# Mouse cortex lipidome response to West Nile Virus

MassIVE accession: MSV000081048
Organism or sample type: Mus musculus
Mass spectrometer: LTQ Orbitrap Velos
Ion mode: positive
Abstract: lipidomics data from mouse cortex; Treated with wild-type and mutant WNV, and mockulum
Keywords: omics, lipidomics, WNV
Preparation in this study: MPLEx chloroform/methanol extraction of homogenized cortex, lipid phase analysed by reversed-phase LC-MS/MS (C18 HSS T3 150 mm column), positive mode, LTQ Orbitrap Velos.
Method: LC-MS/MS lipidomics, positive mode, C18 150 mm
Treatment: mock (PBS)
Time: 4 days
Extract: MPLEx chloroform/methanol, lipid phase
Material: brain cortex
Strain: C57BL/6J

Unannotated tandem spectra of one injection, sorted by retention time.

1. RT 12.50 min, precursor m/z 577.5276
strong (>30%): 467.1358 560.4922 559.5781 265.2291
medium (5-30%): 239.1329 218.0092 542.5231 280.2915 531.6047 448.3823 321.3737 281.2692 569.1256 468.1890

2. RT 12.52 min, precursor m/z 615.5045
strong (>30%): 528.3035 510.2692 597.5236
medium (5-30%): 527.1979 598.4805 509.2377 517.4938 341.3504 359.1498 555.3731 571.1928 540.6542 579.4127 318.2898

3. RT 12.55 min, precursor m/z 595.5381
strong (>30%): 494.2377 396.2308 578.3417 577.4788 493.2702 537.4498 415.2374
medium (5-30%): 184.0251 260.1794 563.2224 508.3090 551.4476 283.2717 539.3875

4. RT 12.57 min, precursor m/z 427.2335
strong (>30%): 269.1413
medium (5-30%): 287.1418 128.9384 342.2290 409.2430
weak (<5%): 111.0406

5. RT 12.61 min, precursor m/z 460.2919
strong (>30%): 116.0526 148.0247 166.0352 251.1106
medium (5-30%): 347.0417 102.0396 458.7877

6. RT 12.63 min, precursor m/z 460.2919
strong (>30%): 442.2484 443.2662 404.2032 415.2548 397.2314
medium (5-30%): 400.1793 253.3053 362.1396 424.2364 251.2338 261.1016 428.4167 330.2495 292.3058

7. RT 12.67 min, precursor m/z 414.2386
strong (>30%): 396.1877 369.2513 336.1875 352.2616
medium (5-30%): 354.1962 397.2123 358.1354 314.1599 313.1648 326.9206 356.2712 357.2267 384.3125 270.1581

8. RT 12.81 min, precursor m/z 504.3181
strong (>30%): 487.2513 486.2503 459.2330
medium (5-30%): 224.0912 441.3652 206.8519 477.2343 444.2756 399.3687 320.2347 309.1849 375.1354 472.2733 460.3571

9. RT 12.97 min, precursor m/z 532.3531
strong (>30%): 375.1713 431.2340
medium (5-30%): 487.2965 532.3542

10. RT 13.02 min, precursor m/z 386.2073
strong (>30%): 369.1372 313.0361
medium (5-30%): 368.4287 341.2627
weak (<5%): 351.3657

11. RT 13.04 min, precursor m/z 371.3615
strong (>30%): 259.0965 354.9528 128.9457 241.0151
medium (5-30%): 146.9905 353.1170 268.1875 329.0052 280.2010 326.2162

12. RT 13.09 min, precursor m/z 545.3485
strong (>30%): 527.3829
medium (5-30%): 528.3719 526.4987 482.5160 447.2757 460.3336 243.3050 499.5117 409.2552 320.3572 498.3671 481.2258 446.1969 472.4629

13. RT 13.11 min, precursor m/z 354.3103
strong (>30%): 175.1501 102.9870 318.3169 296.2381 336.3224 337.1408
medium (5-30%): 309.2090 280.2236 304.1973 313.2037 319.7388 140.9046 222.1453 119.0424

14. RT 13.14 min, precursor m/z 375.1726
strong (>30%): 319.1092 375.1715 263.0465

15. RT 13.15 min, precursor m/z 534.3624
strong (>30%): 433.2403 377.1775 376.1743 432.2372 489.3027
medium (5-30%): 375.1710 488.2992
weak (<5%): 431.2332

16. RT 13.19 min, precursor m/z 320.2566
strong (>30%): 320.2553
medium (5-30%): 264.0498 263.0464
weak (<5%): 303.1700 237.1231 302.2471

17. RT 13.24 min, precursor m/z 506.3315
strong (>30%): 489.2898
medium (5-30%): 379.8777 421.3989 419.1056 363.3642 280.9825

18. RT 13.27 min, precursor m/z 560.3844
strong (>30%): 543.5375 525.5212 544.4718 488.3864 560.3911 498.3954 516.4163
medium (5-30%): 552.3073 418.3492 487.4544 526.9990 552.9507 404.2615 431.4254

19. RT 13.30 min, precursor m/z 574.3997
strong (>30%): 487.2602 529.4508 389.2617 556.3638 516.3012 361.2785
medium (5-30%): 555.6589 557.3734 539.1417 487.9545 565.5919 511.3985 431.3028 512.3315

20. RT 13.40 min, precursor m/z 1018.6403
strong (>30%): 532.2595 531.3235
medium (5-30%): 890.1326 1008.6493 974.7526 1000.6281 933.5148
weak (<5%): 999.6808 532.8809

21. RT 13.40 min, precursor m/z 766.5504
strong (>30%): 375.1711 431.2336
medium (5-30%): 319.1087 133.0857 291.2310
weak (<5%): 247.2050

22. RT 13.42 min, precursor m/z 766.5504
strong (>30%): 487.2414
medium (5-30%): 431.2150 749.4896 375.1498

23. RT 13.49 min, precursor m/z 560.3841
strong (>30%): 487.3662 542.6487 515.4648
medium (5-30%): 543.4235 431.3322 435.6554 430.4689 488.3427 400.3227 341.2553 552.4603 524.8990 426.3441 497.4183

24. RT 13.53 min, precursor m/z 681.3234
strong (>30%): 194.9928
medium (5-30%): 663.4171 664.5356 583.5164 531.1960
weak (<5%): 307.8979

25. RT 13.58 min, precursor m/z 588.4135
strong (>30%): 571.4421 570.3754 531.1065 569.6945 525.5085 543.2650
medium (5-30%): 527.2160 552.4037 528.2612 553.3770 487.2384 560.0716 547.2823 531.9234

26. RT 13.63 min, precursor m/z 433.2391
strong (>30%): 98.9842 210.9498
medium (5-30%): 208.9527 244.9969 377.1775 377.0905 320.9188 322.9156 225.0958
weak (<5%): 147.1165

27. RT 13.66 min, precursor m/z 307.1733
strong (>30%): 290.2115 307.1747
medium (5-30%): 224.1013 290.1486 208.0700
weak (<5%): 170.0964

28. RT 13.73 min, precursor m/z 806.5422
strong (>30%): 788.4227 719.4944 320.3621 509.2159 789.7272 183.9664 590.4279
medium (5-30%): 745.4108 606.4036 748.6046 674.4268 763.0581 591.3346 696.9272

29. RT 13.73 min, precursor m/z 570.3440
strong (>30%): 184.0731 185.0768
medium (5-30%): 186.0775
weak (<5%): 104.1069

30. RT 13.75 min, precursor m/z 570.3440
strong (>30%): 552.3498 184.0061 551.3935
medium (5-30%): 184.9971 186.0417 385.2483
weak (<5%): 553.2742 550.4396

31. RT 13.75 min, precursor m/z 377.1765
strong (>30%): 321.1149 265.0519 377.1774 264.0496 320.1122
medium (5-30%): 263.0464

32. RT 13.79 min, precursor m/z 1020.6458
strong (>30%): 531.5858 935.3151 532.4561 533.2587 985.5071 534.4044 863.9865 1002.8815 976.3390 936.2979 698.2524 957.6071
medium (5-30%): 880.4138 917.7446

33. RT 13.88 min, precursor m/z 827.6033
strong (>30%): 532.3298 809.7013 771.2039 769.4712 780.6335 790.8286 810.4368 567.4714 652.3600 641.3956 642.5949 753.4493 684.8390 520.1778

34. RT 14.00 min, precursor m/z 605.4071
strong (>30%): 547.4114
medium (5-30%): 546.3495 265.1741 588.5141 587.5136 267.2407 247.2711 531.5522 549.4333 266.0128
weak (<5%): 558.2891 570.4437 165.1101

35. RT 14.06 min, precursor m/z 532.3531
strong (>30%): 376.1749 432.2376 375.1716 488.3004
medium (5-30%): 431.2343

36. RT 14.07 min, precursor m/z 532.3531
strong (>30%): 488.3520
medium (5-30%): 432.2439 487.4100 431.2677

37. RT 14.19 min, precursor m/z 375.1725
strong (>30%): 319.1091 375.1715 263.0464

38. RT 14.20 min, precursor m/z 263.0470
strong (>30%): 245.1404 109.0250
medium (5-30%): 151.1191 163.1042 165.0176 246.2318 235.1898 207.1899 149.1666 185.9266 217.1663 140.8156 136.9563
weak (<5%): 81.0259

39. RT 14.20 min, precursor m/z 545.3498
strong (>30%): 184.0730 185.0767
medium (5-30%): 186.0773

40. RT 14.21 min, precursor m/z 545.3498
strong (>30%): 528.3432 184.0050 184.9678
medium (5-30%): 529.3746 185.9642 527.3793 526.4832
weak (<5%): 487.4011

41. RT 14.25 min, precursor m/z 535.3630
strong (>30%): 377.1777 378.1800 434.2431 433.2410 490.3061 376.1755
medium (5-30%): 375.1624 489.3040 432.2413 535.3584 321.1165
weak (<5%): 431.2198 509.2726

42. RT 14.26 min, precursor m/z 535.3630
strong (>30%): 490.2787
medium (5-30%): 489.2856 434.1353 433.3642

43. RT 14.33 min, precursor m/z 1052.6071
strong (>30%): 585.3356 638.2164 505.1941 1037.0963 995.6232 545.4857 997.4662 523.2887 583.2384 584.1825 674.3042 699.1045 196.0318
medium (5-30%): 948.5181

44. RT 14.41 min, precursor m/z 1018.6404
strong (>30%): 532.4280 531.3123
medium (5-30%): 510.4007 684.4220 686.4860 982.5452 852.1107 845.8716 827.8394 850.6125 533.2458 945.1637 895.6930 973.9794

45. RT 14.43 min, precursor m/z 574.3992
strong (>30%): 389.3027 556.4071 529.3918
medium (5-30%): 361.2787 487.3602 555.4700 403.2516 449.3332 511.4139
weak (<5%): 512.1822 557.4678 433.1073

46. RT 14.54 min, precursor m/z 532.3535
strong (>30%): 375.1715 431.2342
medium (5-30%): 487.2966 319.1090
weak (<5%): 532.3537

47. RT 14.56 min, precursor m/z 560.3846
strong (>30%): 542.1595 487.5894 515.8821 543.2399 269.3001 441.5195
medium (5-30%): 529.5709 393.4086 528.6131 364.4390 253.1528 418.3947 264.1766 261.2686

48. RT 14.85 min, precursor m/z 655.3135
strong (>30%): 543.1898 599.2529 369.1819 655.3151
medium (5-30%): 313.1196 487.1275 570.2556 283.1091 181.0257

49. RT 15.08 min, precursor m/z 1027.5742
strong (>30%): 526.3558 502.2169
medium (5-30%): 361.2158 966.5687 385.3444 508.2229 965.5417
weak (<5%): 525.2583

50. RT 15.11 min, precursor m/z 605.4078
strong (>30%): 547.3085 265.2660 587.4206 267.2180 531.3587 569.4843
medium (5-30%): 321.3134 588.4612 544.2745 247.1904 562.2670 549.9528 586.6957 420.3415

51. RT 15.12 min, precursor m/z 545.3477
strong (>30%): 184.0730 104.1069
medium (5-30%): 185.0766 105.1102 545.3401 527.3319

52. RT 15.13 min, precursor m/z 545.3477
strong (>30%): 526.3685 527.3391 184.0275

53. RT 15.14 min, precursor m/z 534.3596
strong (>30%): 433.2401 377.1773 376.1741 489.3023 432.2366
medium (5-30%): 375.1700 488.3018 534.3616
weak (<5%): 431.2291

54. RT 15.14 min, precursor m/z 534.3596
strong (>30%): 489.2828
medium (5-30%): 488.4123 433.2603 432.2541

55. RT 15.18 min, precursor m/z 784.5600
strong (>30%): 728.6196 766.5897 767.6176
medium (5-30%): 606.5755 686.7585 572.3723 298.2446 630.4050 725.6267 599.3776 492.2521 474.2790 742.2938 418.1934

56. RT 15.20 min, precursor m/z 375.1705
strong (>30%): 319.1090 375.1714 263.0464

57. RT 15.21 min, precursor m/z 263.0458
strong (>30%): 245.0814
medium (5-30%): 149.0508 109.1203 133.0559
weak (<5%): 135.1242 206.9976 203.0663 189.0854

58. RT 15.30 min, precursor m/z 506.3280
strong (>30%): 433.2404 377.1770 489.3031 376.1727
medium (5-30%): 432.2381 375.1614 431.2244 487.2902 456.2678 398.8864 106.8540 234.2277 304.8097
weak (<5%): 423.2393

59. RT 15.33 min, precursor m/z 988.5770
strong (>30%): 970.6056 971.6479 607.4569 715.2332 503.3751
medium (5-30%): 521.0300 860.4089 575.5059 883.5580

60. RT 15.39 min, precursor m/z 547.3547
strong (>30%): 530.3832 487.2529 505.2678 529.3746
medium (5-30%): 486.2034 488.4006 502.3088
weak (<5%): 527.4938

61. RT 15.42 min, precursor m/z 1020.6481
strong (>30%): 958.7651 629.4294 904.3455 959.5618 1018.5750 646.5281 533.2700 415.8730 972.9050 985.7090 532.3435 890.5310 742.5480 528.3771

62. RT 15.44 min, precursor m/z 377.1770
strong (>30%): 321.1147 377.1774 265.0517 320.1120 264.0495
medium (5-30%): 263.0463

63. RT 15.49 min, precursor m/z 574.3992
strong (>30%): 389.2415 529.3877
medium (5-30%): 556.2421 449.3528 487.3605 403.2965

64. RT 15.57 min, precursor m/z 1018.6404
strong (>30%): 933.5314 1000.4644 982.6256 991.5391 877.4341 920.5948 890.6239 974.4739 976.6036 936.4023 570.3876 655.3569 554.4958 921.5310

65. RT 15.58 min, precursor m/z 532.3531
strong (>30%): 375.1713 431.2339
medium (5-30%): 487.2964 532.3540
weak (<5%): 319.1081

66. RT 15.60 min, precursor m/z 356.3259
strong (>30%): 320.2638
medium (5-30%): 338.1274 227.1053 339.3268 311.2929 294.7750 293.1569 281.2231
weak (<5%): 280.2442 225.0322 207.1137 250.2327

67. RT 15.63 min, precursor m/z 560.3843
strong (>30%): 497.4602 543.3820 542.2889 502.4343 515.3964
medium (5-30%): 499.1634 517.2166 500.3381 528.7473 487.4345 525.4289 552.1556 501.2796 227.1820

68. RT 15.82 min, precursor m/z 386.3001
strong (>30%): 368.3257 341.1277 369.2524 350.1469 214.1775 345.0970 326.0938
medium (5-30%): 344.3742 329.2928 272.2516 174.0168 356.3889 169.0291 328.2057

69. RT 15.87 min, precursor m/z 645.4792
strong (>30%): 545.3439 489.3799 350.1758 628.6072
medium (5-30%): 318.2041 627.4104 334.2340 474.3435 316.1229 459.2296 547.3883 525.3065 332.2018 584.2308

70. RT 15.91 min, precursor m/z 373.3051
strong (>30%): 355.2458 356.9048 373.3086 187.0692
medium (5-30%): 327.2820 188.0924 331.2459 343.2620 169.1115 341.2597 329.1552 227.1643 111.0685 296.9484

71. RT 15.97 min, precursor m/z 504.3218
strong (>30%): 487.2669 486.2780
medium (5-30%): 363.2204 361.2626
weak (<5%): 362.2605

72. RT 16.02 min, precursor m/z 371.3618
strong (>30%): 259.0826 354.9429 280.1936 326.2186
medium (5-30%): 241.0357 353.2306 146.9576 128.9831 308.2400 328.9837 298.1351 295.0359 325.1925

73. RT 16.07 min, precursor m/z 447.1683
strong (>30%): 391.0971 447.1649 335.1003 279.0961
medium (5-30%): 258.9571 223.0516 271.2274 429.2802 215.1348 141.0503 176.9630
weak (<5%): 289.2261 159.0656 241.0511

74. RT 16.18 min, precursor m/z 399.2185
strong (>30%): 299.1391 316.1374 399.2156
medium (5-30%): 381.2669 199.1468 382.2345 165.1269 249.1342 233.1258 196.1418 177.1480 205.9900 151.1872 327.0542

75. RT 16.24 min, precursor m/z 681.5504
strong (>30%): 294.1900 282.1300 623.4484 352.2014 605.4911 278.1867
medium (5-30%): 276.1390 487.4334 277.2009 525.5168 353.2862 587.5338 581.4980 449.3305

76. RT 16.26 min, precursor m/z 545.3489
strong (>30%): 485.2191 527.4315 318.2604 184.0537
medium (5-30%): 528.3242 500.2821 441.2824 487.1152 459.9800 526.4499 513.5839 420.7147 482.0362 415.3250

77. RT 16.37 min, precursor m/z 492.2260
strong (>30%): 447.1692
medium (5-30%): 391.1048 320.2555 195.0363 128.9532
weak (<5%): 279.1158 411.6768 335.0418 192.9205

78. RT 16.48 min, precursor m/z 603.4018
strong (>30%): 459.2469 518.3207 146.9815
medium (5-30%): 313.2729
weak (<5%): 95.0857 109.1011 121.1007

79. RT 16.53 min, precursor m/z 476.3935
strong (>30%): 198.9736 220.9563
medium (5-30%): 341.2695 437.2017 133.0854 164.9291 155.0100 340.2894 184.0733 386.9278 467.8982 287.2234 211.0359 323.2523

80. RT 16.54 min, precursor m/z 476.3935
strong (>30%): 431.3648 413.3510 459.2593 458.3920
medium (5-30%): 198.9015 340.2888 395.1614 420.2702 265.1460 184.0706 316.2841 432.3828 444.3261
weak (<5%): 193.0446

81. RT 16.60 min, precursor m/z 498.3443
strong (>30%): 184.0731 185.0767 186.0774
medium (5-30%): 104.1069

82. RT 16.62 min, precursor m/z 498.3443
strong (>30%): 480.3702 183.9898 185.0273
medium (5-30%): 186.0043
weak (<5%): 478.3481

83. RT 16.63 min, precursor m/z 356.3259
strong (>30%): 206.0727 340.1819 274.1341 286.0077
medium (5-30%): 218.1887 231.0944 292.8180 103.9466 209.9274 133.1219 92.8838

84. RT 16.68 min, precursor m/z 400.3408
strong (>30%): 400.3358 341.2415 342.2357
medium (5-30%): 239.1628 84.9985
weak (<5%): 383.1873 240.1875 318.1505

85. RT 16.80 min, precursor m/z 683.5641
strong (>30%): 294.2285 607.5154 280.1927 625.6531 198.0717 228.1571 354.2823 296.2086 230.2784
medium (5-30%): 589.6321 256.1809 210.1415 625.0403 269.2448

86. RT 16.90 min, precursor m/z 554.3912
strong (>30%): 496.2682
medium (5-30%): 413.2754 509.3851 536.4701 537.4745

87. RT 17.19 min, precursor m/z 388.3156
strong (>30%): 343.2291 371.3200
medium (5-30%): 325.2102 370.3798 343.8971 280.2572 163.0855

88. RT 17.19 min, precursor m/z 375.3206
strong (>30%): 188.0213 172.0501 135.0017
medium (5-30%): 155.0120 107.0232 125.0429 152.9765 170.0340 142.0318 216.0671 217.1678 111.1336 93.0173 171.0099

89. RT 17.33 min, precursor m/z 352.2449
strong (>30%): 194.1525 306.2209 165.1529 210.0834 193.1475
medium (5-30%): 166.0934 334.3768 350.2592 164.1966 335.2584 221.1714 317.3605 278.2906

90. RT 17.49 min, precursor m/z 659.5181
strong (>30%): 642.5648 641.4592
medium (5-30%): 474.2770 459.2818 518.4404 614.4669 519.1929 600.6383 549.3869 599.6525 460.2322 601.4401 267.1021 616.3260

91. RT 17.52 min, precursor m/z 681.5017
strong (>30%): 623.5091 605.5701 294.1751 519.4071 663.4424 583.4364 540.4290
medium (5-30%): 277.0882 296.2689 569.4858 384.3208 352.2704 316.1856 664.3479
